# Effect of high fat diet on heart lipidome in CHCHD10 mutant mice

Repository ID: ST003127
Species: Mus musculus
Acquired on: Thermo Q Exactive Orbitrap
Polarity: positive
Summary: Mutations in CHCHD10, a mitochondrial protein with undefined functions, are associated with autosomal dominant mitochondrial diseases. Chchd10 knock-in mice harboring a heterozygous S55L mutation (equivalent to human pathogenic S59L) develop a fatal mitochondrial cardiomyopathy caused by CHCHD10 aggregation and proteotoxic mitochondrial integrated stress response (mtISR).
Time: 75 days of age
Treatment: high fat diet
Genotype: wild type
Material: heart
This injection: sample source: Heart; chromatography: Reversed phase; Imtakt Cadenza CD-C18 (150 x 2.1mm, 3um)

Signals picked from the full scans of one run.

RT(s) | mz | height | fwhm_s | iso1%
1385 | 367.336 | 1.5e6 | 6 | -
1385 | 299.273 | 8.8e5 | 9 | -
1385 | 285.257 | 8.5e5 | 11 | -
1385 | 423.289 | 7.3e5 | 9 | -
1385 | 257.226 | 6.6e5 | 7 | -
1385 | 251.127 | 6.5e5 | 9 | -
1385 | 483.347 | 5.3e5 | 7 | -
1385 | 333.205 | 4.7e5 | 9 | -
1386 | 838.667 | 5.3e6 | 7 | -
1386 | 373.237 | 5.0e6 | 9 | 31
1386 | 914.780 | 4.8e6 | 16 | 54
1386 | 727.566 | 3.9e6 | 8 | 63
1386 | 439.284 | 3.5e6 | 9 | 15
1386 | 549.394 | 3.3e6 | 9 | 44
1386 | 563.409 | 3.3e6 | 8 | 54
1386 | 477.445 | 3.3e6 | 9 | 22
1386 | 481.331 | 3.1e6 | 11 | -
1386 | 395.367 | 3.1e6 | 7 | 25
1386 | 1142.367 | 3.1e6 | 9 | 77
1386 | 465.445 | 2.7e6 | 8 | -
1386 | 409.383 | 2.6e6 | 8 | -
1386 | 453.300 | 2.4e6 | 5 | -
1386 | 341.320 | 2.4e6 | 9 | 19
1386 | 319.190 | 2.4e6 | 6 | -
1386 | 263.128 | 2.0e6 | 6 | -
1386 | 521.362 | 2.0e6 | 9 | 28
1386 | 914.725 | 1.6e6 | 7 | -
1386 | 339.304 | 1.4e6 | 7 | -
1386 | 271.242 | 8.4e5 | 9 | -
1386 | 325.288 | 8.4e5 | 9 | -
1386 | 345.206 | 8.4e5 | 9 | -
1386 | 369.351 | 8.3e5 | 16 | -
1386 | 951.737 | 8.2e5 | 11 | -
1386 | 407.367 | 8.0e5 | 9 | -
1386 | 449.413 | 7.9e5 | 7 | -
1386 | 475.429 | 6.3e5 | 8 | -
1386 | 543.492 | 5.5e5 | 11 | -
1386 | 359.221 | 5.2e5 | 9 | -
1386 | 561.393 | 4.3e5 | 6 | -
1387 | 833.584 | 4.5e6 | 11 | -
1387 | 387.252 | 4.5e6 | 8 | 39
1387 | 685.519 | 3.2e6 | 9 | 57
1387 | 657.488 | 2.3e6 | 9 | 35
1387 | 469.331 | 1.8e6 | 9 | -
1387 | 259.242 | 1.7e6 | 7 | -
1387 | 597.539 | 1.5e6 | 9 | -
1387 | 725.547 | 1.2e6 | 9 | -
1387 | 385.237 | 8.1e5 | 7 | -
1387 | 435.398 | 5.8e5 | 9 | -
1388 | 862.747 | 4.3e6 | 15 | 52
1388 | 899.766 | 1.8e6 | 20 | -
1388 | 381.351 | 1.7e6 | 9 | -
1388 | 546.511 | 1.6e6 | 12 | -
1388 | 449.304 | 1.0e6 | 8 | -
1389 | 966.753 | 3.4e6 | 11 | 77
1389 | 826.669 | 2.2e6 | 12 | -
1389 | 532.411 | 1.4e6 | 93 | -
1389 | 651.534 | 9.3e5 | 12 | -
1389 | 950.733 | 8.3e5 | 7 | -
1390 | 788.676 | 4.0e6 | 15 | 45
1390 | 811.602 | 1.2e6 | 24 | -
1390 | 1016.768 | 1.1e6 | 7 | -
1390 | 912.763 | 1.1e6 | 8 | -
1390 | 623.503 | 8.4e5 | 18 | -
1392 | 938.779 | 1.4e6 | 22 | 95
1392 | 383.330 | 1.4e6 | 9 | -
1392 | 873.751 | 1.1e6 | 12 | 60
1392 | 787.603 | 6.8e5 | 19 | -
1392 | 965.799 | 5.0e5 | 8 | -
1392 | 920.311 | 4.0e5 | 11 | -
1393 | 890.722 | 4.7e6 | 14 | 60
1393 | 838.693 | 3.0e6 | 11 | -
1393 | 940.739 | 1.1e6 | 8 | -
1393 | 960.858 | 7.5e5 | 15 | -
1393 | 617.513 | 6.6e5 | 12 | -
1393 | 1001.892 | 6.5e5 | 18 | -
1393 | 824.732 | 5.5e5 | 13 | -
1393 | 789.620 | 5.3e5 | 26 | -
1393 | 616.537 | 4.7e5 | 11 | -
1394 | 604.538 | 3.5e6 | 18 | 23
1394 | 974.872 | 1.2e6 | 13 | 64
1394 | 806.570 | 9.7e5 | 29 | -
1394 | 758.568 | 7.5e5 | 26 | 45
1394 | 750.559 | 7.1e5 | 27 | 41
1394 | 948.855 | 5.6e5 | 15 | -
1394 | 631.562 | 5.3e5 | 20 | -
1394 | 648.461 | 5.1e5 | 11 | -
1394 | 750.660 | 4.9e5 | 9 | -
1394 | 650.522 | 4.2e5 | 11 | -
1394 | 732.722 | 4.0e5 | 6 | -
1394 | 872.771 | 3.2e5 | 8 | -
1395 | 940.794 | 1.3e6 | 14 | -
1395 | 794.646 | 8.0e5 | 12 | -
1395 | 986.873 | 7.5e5 | 11 | 70
1395 | 635.541 | 7.3e5 | 13 | -
1395 | 634.541 | 5.8e5 | 15 | -
1395 | 967.813 | 5.2e5 | 15 | 69
1395 | 1042.783 | 4.4e5 | 8 | -
1395 | 642.603 | 4.1e5 | 10 | -
1395 | 972.856 | 4.0e5 | 11 | -
1395 | 776.558 | 3.7e5 | 13 | -
1395 | 684.651 | 3.6e5 | 6 | -
1395 | 653.547 | 2.9e5 | 15 | -
1395 | 610.183 | 2.6e5 | 13 | -
1395 | 808.702 | 2.6e5 | 7 | -
1395 | 384.334 | 2.5e5 | 9 | -
1395 | 859.767 | 2.5e5 | 11 | -
1396 | 1018.784 | 2.8e6 | 10 | 77
1396 | 712.644 | 2.6e6 | 10 | 58
1396 | 878.722 | 2.1e6 | 7 | 60
1396 | 724.716 | 1.4e6 | 8 | 54
1396 | 997.866 | 7.4e5 | 8 | 97
1396 | 680.691 | 7.4e5 | 8 | 45
1396 | 946.840 | 7.3e5 | 13 | 69
1396 | 1023.882 | 6.8e5 | 7 | -
1396 | 802.690 | 6.7e5 | 13 | 56
1396 | 956.803 | 6.2e5 | 11 | 60
1396 | 398.435 | 5.8e5 | 8 | -
1396 | 632.634 | 5.6e5 | 11 | -
1396 | 982.820 | 4.8e5 | 10 | 68
1396 | 385.273 | 4.8e5 | 13 | -
1396 | 607.565 | 4.0e5 | 14 | -
1396 | 710.665 | 3.9e5 | 6 | -
1396 | 550.628 | 3.7e5 | 22 | -
1396 | 808.738 | 3.6e5 | 8 | -
1396 | 651.648 | 3.4e5 | 11 | -
1396 | 931.809 | 3.3e5 | 10 | -
1396 | 754.728 | 3.3e5 | 6 | -
1396 | 904.794 | 2.7e5 | 10 | -
1396 | 782.721 | 2.6e5 | 7 | -
1396 | 604.603 | 2.6e5 | 9 | -
1396 | 624.628 | 2.5e5 | 12 | -
1397 | 738.660 | 5.4e6 | 10 | 49
1397 | 838.748 | 1.7e6 | 13 | 62
1397 | 786.600 | 1.1e6 | 38 | -
1397 | 894.808 | 1.0e6 | 11 | 59
1397 | 900.769 | 8.6e5 | 14 | -
1397 | 904.738 | 8.0e5 | 10 | 67
1397 | 885.788 | 7.1e5 | 12 | -
1397 | 776.675 | 6.9e5 | 9 | 61
1397 | 522.561 | 6.5e5 | 7 | -
1397 | 860.732 | 5.8e5 | 7 | 72
1397 | 834.716 | 5.0e5 | 9 | 68
1397 | 587.540 | 4.2e5 | 11 | -
1397 | 822.753 | 3.8e5 | 13 | -
1397 | 820.738 | 2.7e5 | 7 | -
1397 | 835.757 | 2.4e5 | 5 | -
1397 | 536.165 | 2.4e5 | 13 | -
1399 | 916.738 | 4.6e6 | 15 | 66
1399 | 1059.850 | 1.5e6 | 18 | -
1399 | 1070.850 | 1.4e6 | 12 | 73
1399 | 1000.890 | 7.6e5 | 15 | -
1399 | 782.570 | 6.0e5 | 24 | 57
1399 | 1035.851 | 6.0e5 | 17 | -
1399 | 836.613 | 5.7e5 | 26 | -
1399 | 802.764 | 5.3e5 | 11 | 48
1399 | 848.768 | 5.0e5 | 13 | 62
1399 | 727.662 | 4.5e5 | 13 | -
1399 | 341.305 | 4.5e5 | 11 | -
1399 | 761.587 | 4.3e5 | 21 | -
1399 | 551.503 | 3.8e5 | 17 | -
1399 | 1188.753 | 3.6e5 | 13 | -
1399 | 948.967 | 3.5e5 | 5 | -
1399 | 784.584 | 3.4e5 | 19 | -
1399 | 614.572 | 3.4e5 | 17 | 58
1399 | 887.751 | 3.3e5 | 18 | -
1399 | 660.952 | 3.2e5 | 22 | -
1399 | 773.275 | 2.7e5 | 12 | -
1399 | 846.751 | 2.7e5 | 10 | -
1400 | 864.764 | 4.7e6 | 14 | 55
1400 | 1008.835 | 3.3e6 | 12 | 70
1400 | 920.825 | 1.8e6 | 15 | 59
1400 | 870.696 | 9.3e5 | 7 | 75
1400 | 941.797 | 8.8e5 | 18 | -
1400 | 852.708 | 4.7e5 | 8 | -
1400 | 828.707 | 4.3e5 | 8 | 71
1400 | 875.788 | 3.6e5 | 11 | -
1400 | 638.570 | 3.4e5 | 20 | -
1400 | 934.842 | 3.2e5 | 7 | -
1400 | 611.540 | 2.5e5 | 12 | -
1401 | 837.521 | 4.7e6 | 7 | 43
1401 | 391.284 | 7.6e5 | 30 | 35
1401 | 886.788 | 6.0e5 | 14 | 49
1401 | 680.479 | 3.7e5 | 23 | -
1401 | 526.431 | 3.2e5 | 11 | -
1401 | 738.058 | 3.2e5 | 19 | -
1401 | 832.883 | 3.1e5 | 7 | -
1401 | 858.727 | 3.1e5 | 10 | -
1401 | 734.568 | 3.1e5 | 15 | -
1401 | 736.060 | 3.0e5 | 15 | -
1401 | 1068.350 | 3.0e5 | 11 | -
1401 | 415.211 | 2.8e5 | 31 | -
1401 | 438.378 | 2.6e5 | 14 | -
1402 | 1044.800 | 1.6e6 | 8 | 79
1402 | 942.807 | 1.3e6 | 23 | 72
1402 | 726.659 | 9.2e5 | 14 | -
1402 | 662.947 | 7.6e5 | 27 | -
1402 | 724.681 | 7.1e5 | 10 | 58
1402 | 579.527 | 6.6e5 | 18 | -
1402 | 698.664 | 4.7e5 | 11 | 67
1402 | 850.783 | 3.6e5 | 12 | -
1402 | 828.779 | 3.6e5 | 10 | -
1402 | 661.951 | 3.3e5 | 29 | -
1402 | 768.743 | 3.2e5 | 7 | -
1402 | 824.768 | 2.8e5 | 11 | -
1403 | 752.675 | 1.7e6 | 13 | 68
1403 | 412.451 | 7.6e5 | 7 | -
1403 | 896.713 | 4.2e5 | 6 | -
1403 | 772.273 | 3.6e5 | 17 | -
1403 | 663.627 | 3.5e5 | 12 | -
1403 | 1072.859 | 3.3e5 | 11 | -
1403 | 473.398 | 2.9e5 | 14 | -
1405 | 738.731 | 6.1e5 | 10 | 41
1405 | 924.801 | 4.2e5 | 11 | -
1405 | 1121.998 | 2.8e5 | 8 | -
1406 | 1084.866 | 4.1e6 | 11 | 73
1406 | 847.679 | 6.6e5 | 13 | -
1406 | 913.765 | 5.4e5 | 10 | -
1406 | 909.768 | 3.8e5 | 10 | -
1406 | 911.791 | 3.7e5 | 11 | -
1406 | 877.728 | 3.6e5 | 5 | -
1406 | 694.706 | 3.4e5 | 6 | -
1406 | 810.753 | 3.0e5 | 14 | -
1406 | 904.941 | 3.0e5 | 5 | -
1406 | 913.806 | 2.6e5 | 8 | -
1407 | 936.802 | 8.2e5 | 6 | 74
1407 | 768.552 | 6.4e5 | 19 | 63
1407 | 923.710 | 5.8e5 | 10 | 80
1407 | 951.819 | 5.8e5 | 4 | -
1407 | 950.817 | 5.7e5 | 7 | -
1407 | 897.692 | 5.1e5 | 11 | 54
1407 | 618.513 | 4.6e5 | 20 | -
1407 | 915.682 | 4.3e5 | 7 | 60
1407 | 663.949 | 4.0e5 | 29 | -
1407 | 935.784 | 3.4e5 | 6 | -
1407 | 1078.878 | 3.3e5 | 11 | 67
1407 | 794.566 | 3.0e5 | 16 | -
1407 | 754.651 | 2.6e5 | 8 | -
1407 | 695.011 | 2.5e5 | 19 | -
1408 | 781.648 | 2.8e6 | 7 | 72
1408 | 949.725 | 2.2e6 | 8 | 73
1408 | 1028.863 | 1.7e6 | 8 | 82
1408 | 986.815 | 1.2e6 | 7 | 71
1408 | 965.698 | 9.2e5 | 11 | 66
1408 | 952.830 | 6.6e5 | 5 | -
1408 | 737.057 | 5.5e5 | 24 | -
1408 | 821.662 | 3.7e5 | 12 | 67
1408 | 706.706 | 3.3e5 | 6 | -
1408 | 597.488 | 2.7e5 | 7 | -
1408 | 990.700 | 2.7e5 | 10 | -
1408 | 1011.816 | 2.7e5 | 8 | -
1408 | 290.269 | 2.6e5 | 12 | -
1409 | 1020.800 | 4.4e6 | 12 | 96
1409 | 830.722 | 3.0e6 | 12 | 58
1409 | 778.691 | 2.1e6 | 13 | 59
1409 | 1014.848 | 1.4e6 | 8 | 66
1409 | 1046.812 | 1.4e6 | 13 | 87
1409 | 964.833 | 8.7e5 | 7 | 66
1409 | 632.528 | 7.4e5 | 23 | -
1409 | 1000.835 | 7.3e5 | 6 | -
1409 | 904.810 | 7.1e5 | 7 | -
1409 | 907.759 | 5.7e5 | 17 | -
1409 | 999.743 | 5.6e5 | 5 | -
1409 | 927.818 | 5.2e5 | 7 | -
1409 | 1038.847 | 4.6e5 | 13 | 102
1409 | 985.796 | 3.5e5 | 6 | -
1409 | 980.854 | 3.5e5 | 5 | -
1409 | 871.678 | 3.2e5 | 6 | -
1409 | 976.886 | 2.6e5 | 6 | -
1411 | 892.794 | 5.8e6 | 13 | -
1411 | 856.739 | 4.1e6 | 6 | 53
1411 | 1060.864 | 1.8e6 | 11 | 61
1411 | 804.707 | 1.5e6 | 14 | 77
1411 | 884.763 | 9.1e5 | 5 | -
1411 | 338.341 | 8.8e5 | 23 | -
1411 | 973.725 | 8.3e5 | 6 | 61
1411 | 388.342 | 6.6e5 | 27 | -
1411 | 1003.850 | 6.0e5 | 12 | -
1411 | 1025.897 | 5.9e5 | 6 | -
1411 | 1002.904 | 5.6e5 | 12 | -
1411 | 1053.866 | 5.4e5 | 16 | -
1411 | 1052.863 | 5.1e5 | 17 | -
1411 | 910.784 | 5.0e5 | 12 | -
1411 | 854.725 | 5.0e5 | 8 | -
1411 | 982.783 | 4.1e5 | 10 | -
1411 | 515.424 | 3.8e5 | 19 | -
1412 | 1010.851 | 1.6e6 | 11 | 57
1412 | 984.836 | 9.3e5 | 11 | 65
1412 | 874.696 | 6.6e5 | 16 | -
1412 | 873.693 | 6.5e5 | 22 | -
1412 | 752.748 | 6.5e5 | 8 | -
1412 | 677.000 | 3.3e5 | 19 | -
1413 | 866.779 | 1.7e6 | 12 | 72
1413 | 727.565 | 1.2e6 | 8 | -
1414 | 964.811 | 4.0e6 | 7 | 68
1414 | 907.724 | 3.9e6 | 8 | 77
1414 | 893.798 | 3.6e6 | 11 | 30
1414 | 713.550 | 2.3e6 | 8 | 57
1414 | 603.440 | 2.2e6 | 8 | -
1414 | 781.612 | 2.2e6 | 7 | 71
1414 | 535.378 | 2.1e6 | 8 | 37
1414 | 671.503 | 2.0e6 | 8 | 56
1414 | 924.749 | 1.5e6 | 4 | -
1414 | 591.440 | 1.3e6 | 7 | 38
1414 | 455.315 | 1.2e6 | 8 | -
1414 | 523.378 | 1.1e6 | 8 | -
1414 | 901.647 | 9.7e5 | 7 | -
1414 | 900.712 | 7.9e5 | 13 | -
1414 | 575.409 | 6.8e5 | 8 | -
1414 | 901.800 | 6.2e5 | 12 | -
1414 | 327.304 | 6.0e5 | 7 | -
1414 | 862.747 | 5.8e5 | 11 | -
1414 | 708.721 | 5.1e5 | 5 | -
1414 | 831.797 | 2.7e5 | 8 | -
1415 | 951.797 | 4.2e6 | 8 | 30
1415 | 919.813 | 3.8e6 | 16 | -
1415 | 740.676 | 3.4e6 | 11 | 57
1415 | 936.779 | 2.5e6 | 10 | 65
1415 | 932.769 | 2.2e6 | 7 | 83
1415 | 906.755 | 1.9e6 | 12 | -
1415 | 645.487 | 1.8e6 | 8 | 45
1415 | 509.363 | 1.7e6 | 6 | 18
1415 | 467.315 | 1.6e6 | 10 | 41
1415 | 577.425 | 1.4e6 | 8 | 48
1415 | 659.502 | 1.4e6 | 10 | 48
1415 | 1001.755 | 1.2e6 | 7 | 47
1415 | 399.252 | 1.2e6 | 8 | -
1415 | 739.565 | 1.1e6 | 8 | 68
1415 | 395.367 | 8.4e5 | 6 | -
1415 | 767.597 | 7.4e5 | 5 | -
1415 | 807.627 | 7.4e5 | 5 | -
1415 | 831.664 | 6.6e5 | 6 | -
1415 | 862.785 | 6.3e5 | 7 | -
1415 | 643.470 | 5.4e5 | 5 | -
1415 | 1087.879 | 5.4e5 | 14 | -
1415 | 387.252 | 2.7e5 | 6 | -
1417 | 1022.814 | 5.8e6 | 13 | 73
1417 | 975.740 | 2.3e6 | 8 | 71
1417 | 945.823 | 1.2e6 | 10 | -
1417 | 876.800 | 1.1e6 | 22 | -
1417 | 958.785 | 9.7e5 | 17 | -
1417 | 1054.877 | 9.5e5 | 19 | -
1417 | 441.300 | 8.7e5 | 10 | -
1417 | 942.701 | 8.4e5 | 10 | -
1417 | 804.779 | 8.3e5 | 11 | -
1417 | 1040.861 | 7.1e5 | 8 | -
1417 | 850.784 | 6.3e5 | 8 | -
1417 | 860.767 | 5.9e5 | 12 | -
1417 | 482.405 | 3.1e5 | 32 | -
1418 | 1055.881 | 1.1e6 | 5 | -
1418 | 830.795 | 8.8e5 | 11 | -
1418 | 836.768 | 3.1e5 | 16 | -
1418 | 824.770 | 2.5e5 | 11 | -
1419 | 875.708 | 2.9e6 | 14 | -
1419 | 849.694 | 2.1e6 | 12 | -
1419 | 550.592 | 1.9e6 | 10 | 32
1419 | 823.677 | 7.3e5 | 12 | -
1419 | 1037.868 | 6.1e5 | 11 | -
1420 | 938.816 | 4.1e6 | 16 | -
1420 | 917.699 | 2.2e6 | 11 | 69
1420 | 865.552 | 1.7e6 | 8 | -
1420 | 914.815 | 1.6e6 | 10 | -
1420 | 899.708 | 1.5e6 | 23 | -
1420 | 903.818 | 1.5e6 | 5 | -
1420 | 902.815 | 1.3e6 | 11 | -
1420 | 1014.845 | 9.8e5 | 12 | -
1420 | 927.817 | 9.2e5 | 5 | -
1421 | 952.833 | 3.4e6 | 7 | 72
1421 | 754.691 | 2.9e6 | 13 | 42
1421 | 897.680 | 2.2e6 | 8 | -
1421 | 1048.831 | 2.1e6 | 12 | 61
1421 | 897.864 | 2.0e6 | 10 | -
1421 | 956.853 | 1.5e6 | 8 | -
1421 | 573.487 | 9.5e5 | 11 | -
1421 | 959.787 | 8.2e5 | 11 | -
1421 | 547.472 | 6.7e5 | 12 | -
1423 | 1016.862 | 4.4e6 | 10 | 69
1423 | 879.741 | 2.9e6 | 7 | -
1423 | 988.832 | 2.1e6 | 10 | 99
1423 | 876.711 | 1.9e6 | 14 | -
1423 | 1056.893 | 1.5e6 | 13 | -
1423 | 891.684 | 1.1e6 | 10 | -
1423 | 853.727 | 9.9e5 | 7 | -
1424 | 780.707 | 4.0e6 | 12 | 50
1424 | 941.699 | 1.9e6 | 10 | -
1424 | 409.383 | 9.1e5 | 7 | -
1424 | 811.602 | 8.2e5 | 7 | -
1425 | 977.756 | 2.0e6 | 14 | 69
1425 | 967.714 | 1.8e6 | 10 | 56
1425 | 662.947 | 7.6e5 | 5 | -
1426 | 806.722 | 5.0e6 | 13 | 60
1426 | 990.847 | 4.9e6 | 12 | 76
1426 | 1042.877 | 1.1e6 | 11 | 97
1426 | 985.799 | 8.2e5 | 8 | -
1427 | 832.738 | 5.5e6 | 11 | 56
1427 | 426.466 | 2.1e6 | 7 | -
1427 | 1082.908 | 7.6e5 | 11 | -
1427 | 649.519 | 6.2e5 | 7 | -
1429 | 1057.897 | 1.6e6 | 11 | 85
1429 | 931.774 | 1.3e6 | 5 | -
